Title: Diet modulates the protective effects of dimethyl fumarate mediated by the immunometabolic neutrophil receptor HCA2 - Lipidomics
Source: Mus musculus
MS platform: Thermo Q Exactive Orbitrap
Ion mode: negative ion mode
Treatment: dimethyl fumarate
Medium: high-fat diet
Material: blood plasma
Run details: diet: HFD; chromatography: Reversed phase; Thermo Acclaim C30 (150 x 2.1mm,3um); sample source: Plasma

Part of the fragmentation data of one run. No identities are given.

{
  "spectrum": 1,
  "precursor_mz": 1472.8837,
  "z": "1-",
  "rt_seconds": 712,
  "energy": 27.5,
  "peaks": {"206.049": 55, "294.148": 51, "306.081": 95, "436.349": 54, "1443.279": 67, "1472.871": 100}
}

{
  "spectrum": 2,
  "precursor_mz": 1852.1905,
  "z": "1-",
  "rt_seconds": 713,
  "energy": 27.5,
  "peaks": {"132.368": 48, "132.621": 47, "138.242": 45, "159.891": 54, "168.976": 59, "169.537": 68, "215.921": 58, "283.528": 82, "305.905": 65, "325.132": 77, "370.450": 81, "423.229": 82, "455.087": 75, "671.650": 80, "679.581": 85, "1464.150": 91, "1584.181": 100}
}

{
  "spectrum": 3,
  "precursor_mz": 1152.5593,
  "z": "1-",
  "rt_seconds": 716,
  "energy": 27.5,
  "peaks": {"91.971": 37, "91.978": 70, "112.987": 100, "180.974": 24, "294.881": 17, "565.652": 20, "685.723": 22, "968.464": 18}
}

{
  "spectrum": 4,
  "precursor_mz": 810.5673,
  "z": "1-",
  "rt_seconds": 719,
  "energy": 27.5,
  "peaks": {"91.975": 14, "259.244": 7, "279.233": 10, "303.199": 4, "303.233": 100, "405.277": 4, "524.333": 5, "810.561": 6}
}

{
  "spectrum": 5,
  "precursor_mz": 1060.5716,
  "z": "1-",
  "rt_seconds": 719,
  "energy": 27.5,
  "peaks": {"91.976": 25, "112.987": 100, "180.974": 9, "214.878": 7, "479.906": 7}
}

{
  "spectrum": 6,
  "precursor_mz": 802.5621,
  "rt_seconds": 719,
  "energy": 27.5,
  "peaks": {"61.942": 9, "82.882": 9, "91.972": 23, "91.977": 36, "103.949": 10, "120.873": 10, "255.233": 38, "273.914": 11, "279.233": 100, "479.917": 13, "754.178": 14}
}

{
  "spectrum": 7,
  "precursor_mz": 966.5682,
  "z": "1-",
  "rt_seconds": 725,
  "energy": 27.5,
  "peaks": {"91.973": 60, "91.979": 33, "112.987": 100, "205.137": 16, "286.837": 18, "291.930": 19, "338.990": 17, "495.858": 15, "536.765": 16, "561.751": 19, "618.267": 18}
}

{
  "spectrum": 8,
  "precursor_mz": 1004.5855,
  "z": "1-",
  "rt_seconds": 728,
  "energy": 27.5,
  "peaks": {"91.973": 35, "91.979": 17, "104.000": 7, "107.894": 7, "112.987": 100}
}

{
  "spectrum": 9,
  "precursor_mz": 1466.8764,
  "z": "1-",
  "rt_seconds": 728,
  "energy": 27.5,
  "peaks": {"101.026": 22, "150.172": 20, "277.212": 19, "306.084": 87, "332.121": 22, "1159.791": 36, "1466.886": 100}
}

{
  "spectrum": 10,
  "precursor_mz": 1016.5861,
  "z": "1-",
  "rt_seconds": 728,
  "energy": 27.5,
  "peaks": {"91.974": 77, "93.918": 12, "102.859": 16, "106.056": 15, "112.987": 100, "115.063": 14, "122.052": 13, "174.093": 14, "211.187": 16, "468.111": 16, "501.860": 15, "685.790": 18, "913.859": 17, "992.279": 16}
}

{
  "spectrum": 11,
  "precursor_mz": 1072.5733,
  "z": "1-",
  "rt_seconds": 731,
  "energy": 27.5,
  "peaks": {"91.975": 44, "112.987": 100, "125.881": 10, "255.203": 11, "305.008": 10, "364.097": 10, "408.494": 10, "421.720": 11, "433.235": 11, "661.419": 11}
}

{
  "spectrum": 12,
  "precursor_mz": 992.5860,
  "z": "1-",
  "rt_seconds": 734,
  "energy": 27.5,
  "peaks": {"88.073": 9, "91.976": 46, "112.987": 100, "179.214": 13, "335.744": 10, "607.989": 12}
}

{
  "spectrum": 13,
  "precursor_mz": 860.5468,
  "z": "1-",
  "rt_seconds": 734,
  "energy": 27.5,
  "peaks": {"91.974": 43, "91.980": 11, "96.912": 10, "112.987": 16, "119.100": 13, "216.840": 12, "217.175": 11, "283.265": 51, "285.258": 23, "313.820": 12, "329.249": 100}
}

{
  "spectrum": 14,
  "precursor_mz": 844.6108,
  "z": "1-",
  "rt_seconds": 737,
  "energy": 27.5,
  "peaks": {"91.973": 11, "91.979": 7, "168.044": 4, "279.233": 100, "283.242": 23, "293.249": 13, "297.281": 33, "307.263": 4, "327.233": 55, "448.320": 4, "464.415": 4, "466.331": 16, "776.562": 7}
}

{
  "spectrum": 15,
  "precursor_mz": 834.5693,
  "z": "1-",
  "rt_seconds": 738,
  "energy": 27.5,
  "peaks": {"88.096": 12, "91.972": 21, "91.978": 27, "152.123": 13, "233.127": 11, "279.688": 12, "285.259": 26, "327.233": 20, "329.249": 100}
}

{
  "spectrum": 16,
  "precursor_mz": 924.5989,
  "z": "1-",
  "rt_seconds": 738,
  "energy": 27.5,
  "peaks": {"91.974": 90, "112.987": 100, "259.133": 19, "266.916": 18, "653.851": 17}
}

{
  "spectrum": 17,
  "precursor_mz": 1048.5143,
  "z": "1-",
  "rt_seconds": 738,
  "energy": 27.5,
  "peaks": {"75.023": 19, "80.890": 16, "84.022": 16, "91.975": 100, "112.987": 81, "211.802": 18, "250.292": 19, "255.215": 18, "278.007": 18, "283.243": 22, "327.233": 42, "689.495": 21, "776.560": 52}
}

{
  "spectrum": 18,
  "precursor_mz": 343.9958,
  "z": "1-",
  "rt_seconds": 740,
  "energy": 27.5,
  "peaks": {"91.975": 77, "103.922": 38, "146.114": 36, "179.062": 31, "201.077": 36, "256.018": 45, "256.951": 41, "268.114": 35, "300.007": 100, "343.998": 67}
}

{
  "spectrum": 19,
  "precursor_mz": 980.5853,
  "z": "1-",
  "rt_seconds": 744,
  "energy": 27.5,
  "peaks": {"91.973": 15, "91.979": 12, "112.987": 100, "245.137": 5, "252.943": 5, "281.322": 5, "289.309": 6, "327.234": 8, "466.334": 7}
}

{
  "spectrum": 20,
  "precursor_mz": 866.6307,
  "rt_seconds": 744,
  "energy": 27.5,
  "peaks": {"76.984": 9, "91.972": 24, "91.978": 32, "127.989": 9, "138.088": 10, "161.168": 9, "196.997": 13, "201.045": 10, "303.233": 100, "331.265": 15, "357.282": 33, "505.374": 11, "739.019": 12, "859.739": 12}
}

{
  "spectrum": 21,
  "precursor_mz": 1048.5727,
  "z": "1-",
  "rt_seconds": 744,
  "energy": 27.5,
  "peaks": {"91.976": 34, "112.987": 100, "180.974": 10, "616.419": 9, "873.192": 9, "1011.156": 9}
}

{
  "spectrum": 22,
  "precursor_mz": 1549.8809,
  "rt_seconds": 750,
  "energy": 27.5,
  "peaks": {"129.998": 5, "135.612": 4, "156.225": 5, "158.047": 16, "213.138": 5, "218.068": 5, "237.624": 8, "246.958": 6, "303.233": 37, "306.083": 58, "328.067": 28, "750.555": 12, "971.715": 9, "1173.812": 14, "1174.810": 26, "1208.358": 8, "1480.896": 19, "1481.895": 100}
}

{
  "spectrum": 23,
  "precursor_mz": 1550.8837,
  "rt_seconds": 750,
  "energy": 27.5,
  "peaks": {"135.846": 11, "228.383": 14, "283.406": 15, "303.232": 100, "306.083": 77, "307.087": 28, "328.066": 34, "348.641": 15, "410.608": 16, "548.608": 18, "597.369": 18, "972.721": 25, "1135.438": 23, "1175.809": 23, "1481.899": 21, "1482.899": 90}
}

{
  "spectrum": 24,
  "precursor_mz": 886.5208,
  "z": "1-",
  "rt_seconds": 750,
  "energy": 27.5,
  "peaks": {"73.053": 4, "91.977": 26, "162.159": 5, "259.243": 6, "303.233": 100, "464.315": 14, "750.545": 22, "809.286": 6}
}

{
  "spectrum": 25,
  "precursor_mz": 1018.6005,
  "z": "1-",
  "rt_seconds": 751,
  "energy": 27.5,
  "peaks": {"82.016": 6, "91.978": 15, "112.987": 100, "147.191": 7, "283.267": 9, "787.147": 7}
}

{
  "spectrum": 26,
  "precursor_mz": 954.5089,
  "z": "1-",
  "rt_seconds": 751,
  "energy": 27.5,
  "peaks": {"91.976": 39, "112.987": 12, "303.233": 100, "324.053": 10, "381.761": 9, "464.313": 15, "521.323": 9, "750.544": 21}
}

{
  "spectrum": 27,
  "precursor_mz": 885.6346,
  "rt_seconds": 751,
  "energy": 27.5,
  "peaks": {"78.064": 20, "81.112": 17, "91.976": 91, "113.131": 23, "207.978": 21, "285.272": 22, "303.233": 23, "331.265": 46, "332.268": 100, "333.272": 31, "398.691": 21, "443.115": 23, "648.978": 21, "825.626": 23}
}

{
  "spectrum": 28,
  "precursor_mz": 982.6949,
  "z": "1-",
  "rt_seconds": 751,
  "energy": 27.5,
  "peaks": {"91.977": 75, "112.987": 33, "173.839": 17, "174.893": 17, "250.281": 17, "281.248": 36, "303.233": 100, "675.580": 22, "835.793": 17}
}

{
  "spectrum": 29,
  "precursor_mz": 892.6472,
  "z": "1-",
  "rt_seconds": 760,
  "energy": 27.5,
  "peaks": {"77.969": 7, "78.985": 5, "91.976": 25, "191.903": 6, "195.820": 7, "259.242": 8, "303.233": 100, "307.296": 6, "541.356": 7, "546.394": 16, "832.624": 9}
}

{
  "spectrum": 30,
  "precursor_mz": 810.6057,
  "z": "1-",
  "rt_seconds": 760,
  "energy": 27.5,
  "peaks": {"91.973": 18, "91.979": 13, "100.864": 7, "303.233": 100, "357.061": 7, "411.256": 8, "619.477": 8, "790.215": 8}
}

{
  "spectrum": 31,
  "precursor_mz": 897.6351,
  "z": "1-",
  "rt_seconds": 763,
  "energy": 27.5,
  "peaks": {"91.975": 19, "112.987": 100, "212.219": 11, "231.776": 9, "567.515": 11, "571.548": 10, "730.572": 10, "807.020": 10}
}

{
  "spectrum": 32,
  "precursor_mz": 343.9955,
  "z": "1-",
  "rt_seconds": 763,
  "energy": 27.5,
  "peaks": {"52.912": 23, "63.902": 24, "91.977": 43, "137.089": 24, "172.192": 26, "256.014": 51, "300.006": 100, "343.995": 67}
}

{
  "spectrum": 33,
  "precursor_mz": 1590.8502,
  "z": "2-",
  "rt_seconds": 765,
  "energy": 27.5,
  "peaks": {"245.400": 4, "306.084": 22, "328.065": 17, "418.567": 6, "743.610": 7, "1110.810": 7, "1147.781": 26, "1454.875": 100, "1868.663": 7, "1932.797": 7}
}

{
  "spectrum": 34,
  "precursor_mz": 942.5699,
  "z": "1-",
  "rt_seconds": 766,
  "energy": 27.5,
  "peaks": {"89.050": 7, "91.977": 30, "112.987": 100, "194.810": 7, "313.856": 8, "345.366": 8, "496.656": 8, "596.183": 9, "700.374": 8, "706.271": 10, "719.716": 8}
}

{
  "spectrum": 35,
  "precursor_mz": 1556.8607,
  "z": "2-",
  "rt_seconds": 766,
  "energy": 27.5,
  "peaks": {"222.421": 8, "240.029": 11, "306.085": 20, "789.544": 14, "1147.765": 18, "1247.158": 15, "1454.873": 100, "1455.882": 71, "1456.875": 22, "2068.681": 15, "2595.632": 18}
}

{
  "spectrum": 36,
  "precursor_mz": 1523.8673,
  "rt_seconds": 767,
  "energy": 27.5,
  "peaks": {"121.884": 7, "130.043": 5, "158.047": 13, "159.170": 6, "161.771": 7, "175.607": 7, "306.083": 63, "328.065": 31, "472.944": 7, "945.721": 7, "1147.780": 10, "1148.776": 21, "1454.867": 20, "1455.880": 100, "1456.868": 11}
}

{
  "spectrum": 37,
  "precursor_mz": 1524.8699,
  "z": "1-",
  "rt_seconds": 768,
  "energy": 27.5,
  "peaks": {"116.037": 15, "121.623": 14, "137.495": 14, "158.047": 15, "174.568": 15, "186.060": 15, "197.712": 14, "254.275": 13, "306.083": 39, "328.065": 31, "446.811": 15, "579.000": 16, "630.802": 15, "780.826": 16, "837.909": 17, "1149.788": 23, "1455.863": 21, "1456.879": 100}
}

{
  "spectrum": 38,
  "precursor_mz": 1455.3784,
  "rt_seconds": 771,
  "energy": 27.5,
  "peaks": {"100.042": 5, "101.026": 13, "113.026": 10, "116.037": 9, "119.036": 4, "142.052": 5, "143.036": 7, "154.052": 6, "158.047": 21, "161.046": 6, "179.057": 5, "186.042": 4, "218.068": 8, "262.093": 9, "306.083": 100, "307.087": 7, "620.602": 7, "782.651": 5, "944.701": 10, "945.705": 4, "1147.781": 17, "1148.788": 10}
}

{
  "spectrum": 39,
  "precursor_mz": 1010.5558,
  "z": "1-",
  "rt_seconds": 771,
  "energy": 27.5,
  "peaks": {"77.083": 10, "91.972": 21, "91.978": 14, "112.987": 100, "180.973": 11, "642.627": 11}
}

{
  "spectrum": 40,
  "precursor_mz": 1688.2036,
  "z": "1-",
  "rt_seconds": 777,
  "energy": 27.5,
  "peaks": {"156.234": 28, "205.889": 23, "224.054": 28, "229.166": 31, "281.248": 100, "297.711": 29, "312.532": 27, "338.680": 28, "342.487": 34, "394.443": 32, "397.111": 33, "438.185": 40, "444.198": 30, "659.892": 44, "791.469": 43, "1655.113": 51, "1666.568": 47}
}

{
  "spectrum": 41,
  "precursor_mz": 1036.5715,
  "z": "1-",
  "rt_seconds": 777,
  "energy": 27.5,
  "peaks": {"91.975": 23, "112.987": 100, "131.871": 4, "180.974": 8, "378.305": 4, "379.837": 5, "438.955": 4, "448.851": 4, "562.366": 4}
}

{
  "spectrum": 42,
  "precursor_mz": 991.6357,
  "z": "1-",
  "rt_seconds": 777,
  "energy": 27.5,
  "peaks": {"91.976": 18, "112.987": 100, "194.057": 4, "736.700": 5, "781.812": 5, "795.639": 20, "850.236": 5}
}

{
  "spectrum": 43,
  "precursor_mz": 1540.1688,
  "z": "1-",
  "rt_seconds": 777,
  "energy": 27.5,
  "peaks": {"160.015": 15, "166.330": 14, "200.980": 16, "303.233": 100, "304.236": 25, "336.855": 16, "505.706": 19, "520.990": 18, "752.563": 22, "1012.109": 17, "1377.511": 21}
}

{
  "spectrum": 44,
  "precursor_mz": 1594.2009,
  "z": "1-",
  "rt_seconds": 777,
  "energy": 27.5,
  "peaks": {"120.398": 25, "158.718": 21, "243.781": 31, "255.233": 74, "280.302": 32, "281.250": 100, "283.264": 69, "323.227": 34, "934.134": 42, "1133.475": 39, "1191.015": 47, "1539.138": 52}
}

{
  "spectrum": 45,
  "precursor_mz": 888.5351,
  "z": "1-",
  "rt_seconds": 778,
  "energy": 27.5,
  "peaks": {"91.976": 100, "100.039": 19, "303.234": 73, "547.100": 22, "752.565": 27, "783.182": 22, "833.343": 25}
}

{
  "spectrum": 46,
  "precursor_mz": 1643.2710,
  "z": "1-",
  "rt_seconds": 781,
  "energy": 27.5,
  "peaks": {"168.044": 14, "281.249": 13, "283.265": 4, "590.004": 4, "773.597": 4, "795.640": 100, "796.643": 84, "1320.004": 4}
}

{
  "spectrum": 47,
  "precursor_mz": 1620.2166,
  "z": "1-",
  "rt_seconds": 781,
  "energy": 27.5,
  "peaks": {"281.249": 100, "282.224": 6, "282.252": 30, "283.264": 35, "284.269": 8, "508.339": 9, "772.589": 30, "773.591": 23}
}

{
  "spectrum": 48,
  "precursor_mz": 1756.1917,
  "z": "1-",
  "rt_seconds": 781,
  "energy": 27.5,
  "peaks": {"127.230": 39, "128.322": 38, "147.257": 43, "156.048": 47, "173.955": 50, "222.396": 67, "239.005": 56, "281.249": 88, "467.604": 74, "493.381": 73, "601.833": 72, "772.304": 100, "1137.646": 87, "1309.796": 98, "1496.201": 94}
}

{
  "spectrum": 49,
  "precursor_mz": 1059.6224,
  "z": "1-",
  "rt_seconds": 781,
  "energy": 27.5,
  "peaks": {"91.973": 21, "112.987": 100, "180.974": 11, "400.279": 7, "917.680": 9, "974.946": 10}
}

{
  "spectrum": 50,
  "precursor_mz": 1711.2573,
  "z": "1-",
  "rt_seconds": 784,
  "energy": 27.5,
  "peaks": {"117.899": 12, "123.348": 12, "196.456": 17, "203.233": 17, "204.719": 17, "229.774": 19, "284.997": 20, "287.561": 18, "399.281": 23, "401.621": 21, "734.447": 26, "795.640": 100, "796.646": 58, "811.316": 27, "829.413": 35, "898.466": 26}
}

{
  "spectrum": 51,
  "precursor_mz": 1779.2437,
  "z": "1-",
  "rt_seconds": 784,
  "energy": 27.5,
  "peaks": {"142.850": 23, "147.472": 23, "178.032": 26, "214.804": 27, "226.370": 31, "231.432": 31, "319.717": 35, "372.840": 38, "442.249": 40, "781.634": 48, "795.641": 100, "796.644": 48, "800.898": 40, "1250.990": 51, "1741.775": 49}
}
